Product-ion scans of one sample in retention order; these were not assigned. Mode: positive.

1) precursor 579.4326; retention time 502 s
#m/e;Relative intensity (%)
137.1314;3
147.0824;3
301.2104;100
302.2154;15
303.2198;5
304.2594;3
319.2185;4
325.2120;11
327.2240;4
342.2381;4
577.4000;6
579.4321;76

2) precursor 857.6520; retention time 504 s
#m/e;Relative intensity (%)
301.2107;100
302.2162;12
303.2147;5
319.2177;4
579.4224;4
855.5027;3
857.6528;32

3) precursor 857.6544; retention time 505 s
#m/e;Relative intensity (%)
157.1012;4
301.2111;100
302.2151;21
303.2148;4
319.2221;6
535.4317;4
579.4316;10
853.5368;6
854.5403;6
855.5225;5
857.6528;31

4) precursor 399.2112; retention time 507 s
#m/e;Relative intensity (%)
201.0264;5
203.0376;3
205.0205;7
219.0353;3
243.0742;5
253.1561;6
296.2924;11
333.1736;3
351.1830;5
369.1996;5
399.2097;100

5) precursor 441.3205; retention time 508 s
#m/e;Relative intensity (%)
121.1053;16
179.0895;13
191.1051;11
405.3498;10
412.3158;15
414.3333;15
423.3586;21
439.3192;17
441.3170;100

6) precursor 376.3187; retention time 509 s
#m/e;Relative intensity (%)
105.0711;3
156.1398;9
165.0688;4
182.0963;19
183.1025;4
196.1106;4
362.1967;3
374.2306;3
374.2917;3
376.3194;100

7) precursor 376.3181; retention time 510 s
#m/e;Relative intensity (%)
156.1348;10
181.0861;7
182.0952;20
183.0975;5
196.1093;4
201.1275;6
374.2103;10
374.3048;15
376.3174;100

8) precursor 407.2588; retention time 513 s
#m/e;Relative intensity (%)
129.0380;3
155.0892;5
157.1011;6
181.1008;3
235.1436;5
249.1613;5
250.1688;9
251.1734;4
389.3189;35
390.3298;4
391.3243;4
405.2594;5
405.3265;4
407.2582;100

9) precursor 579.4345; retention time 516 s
#m/e;Relative intensity (%)
105.0678;5
123.1183;4
135.1193;4
149.0945;5
230.2163;3
265.2641;4
285.2434;11
301.2113;100
302.2143;30
303.1563;5
325.2125;7
349.2353;7
559.4309;4
577.4129;8
579.4337;78

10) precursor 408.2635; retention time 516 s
#m/e;Relative intensity (%)
196.1273;24
359.2908;27
360.2874;28
389.3216;18
406.2795;15
408.2614;100

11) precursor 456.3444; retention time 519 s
#m/e;Relative intensity (%)
95.0848;8
195.0162;5
426.3360;10
456.3445;100

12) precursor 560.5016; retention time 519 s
#m/e;Relative intensity (%)
191.1797;2
301.2115;100
302.2145;43
303.2167;6
560.5020;13

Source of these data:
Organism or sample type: Cyanobacteria
Mass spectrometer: maXis
Data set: Cyanobacteria Plate 32 33 34
Keywords: cyanobacterial extracts
